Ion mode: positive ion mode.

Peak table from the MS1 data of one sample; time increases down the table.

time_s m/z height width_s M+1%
188 157.081 2.4e1 4 -
189 128.946 3.7e1 6 -
189 141.956 3.6e1 19 -
189 111.978 1.4e1 4 -
189 158.003 1.3e1 5 -
190 158.961 7.5e1 4 -
191 130.057 1.3e1 4 -
192 113.963 4.8e1 5 -
192 223.102 3.1e1 2 -
192 192.059 2.7e1 3 -
192 209.085 2.4e1 4 -
193 483.037 7.9e1 3 47
193 442.009 3.3e1 2 -
194 207.063 7.1e1 3 -
194 165.054 2.5e1 3 -
194 406.123 8.2e1 4 -
195 237.122 4.2e1 4 -
196 265.139 1.8e1 3 -
197 141.958 3.8e1 5 -
198 421.126 1.6e1 4 -
198 338.081 6.7e1 2 -
198 113.962 5.3e1 24 -
198 158.002 1.8e1 12 -
199 171.063 5.9e1 2 -
199 111.016 2.1e1 8 -
200 383.091 3.9e1 3 -
201 604.171 2.8e1 5 -
201 227.159 2.4e1 3 -
202 568.280 1.5e1 3 -
202 916.206 3.2e1 3 -
202 526.226 2.1e1 5 -
203 145.081 1.5e1 3 -
203 321.105 1.4e1 2 -
203 323.165 1.9e1 3 -
204 141.956 3.0e1 8 -
204 599.141 2.6e1 6 -
204 568.103 4.6e1 3 -
204 599.151 3.6e1 4 -
204 551.911 3.1e1 2 58
204 569.119 2.2e1 2 -
205 147.041 1.7e1 5 -
207 111.016 3.1e1 6 -
208 787.209 7.0e1 3 35
208 130.964 4.6e1 28 -
211 612.154 5.9e1 4 -
211 374.220 2.6e1 2 -
213 457.107 6.0e1 3 -
213 128.950 4.9e1 28 -
213 186.952 2.7e1 9 -
214 163.093 3.3e1 3 -
214 594.792 3.2e1 3 -
214 279.131 2.1e1 5 -
214 780.128 2.0e1 2 -
214 744.207 1.6e1 4 -
214 377.174 2.7e1 5 -
215 144.078 2.8e1 3 -
216 681.071 2.2e1 3 -
217 579.117 7.5e1 4 -
217 634.042 4.2e1 3 -
218 501.109 2.1e1 3 -
218 495.288 1.6e1 6 -
218 157.996 1.3e1 15 -
219 565.158 1.8e1 4 -
220 113.962 4.0e1 14 -
220 141.958 3.0e1 16 -
220 347.079 1.3e1 3 -
221 444.200 7.7e1 4 -
222 111.017 2.8e1 16 -
222 263.137 4.6e1 3 -
222 186.956 3.0e1 11 -
222 655.165 2.9e1 3 -
223 437.192 6.4e1 3 -
225 420.244 5.2e1 3 -
225 668.332 1.8e1 4 -
226 667.841 3.5e1 3 -
226 128.949 4.7e1 13 -
226 113.959 4.2e1 10 -
227 451.117 3.5e1 5 -
228 1214.185 4.7e1 3 -
228 681.048 3.2e1 5 -
228 1184.257 2.5e1 3 -
228 159.101 1.4e1 5 -
229 579.128 7.1e1 7 -
229 680.057 5.2e1 5 -
229 600.102 1.9e1 3 -
229 177.052 4.3e1 4 -
229 207.064 4.0e1 5 -
230 727.195 7.7e1 3 -
230 141.954 3.3e1 9 -
231 1215.185 5.8e1 3 -
231 351.145 2.4e1 4 -
231 988.312 2.2e1 3 -
231 636.044 1.9e1 4 -
232 634.058 8.2e1 4 -
232 635.056 6.1e1 6 -
232 608.095 4.8e1 3 -
232 1742.419 3.1e1 2 -
232 207.136 4.8e1 3 -
232 1200.220 2.5e1 3 -
232 598.133 1.3e1 4 -
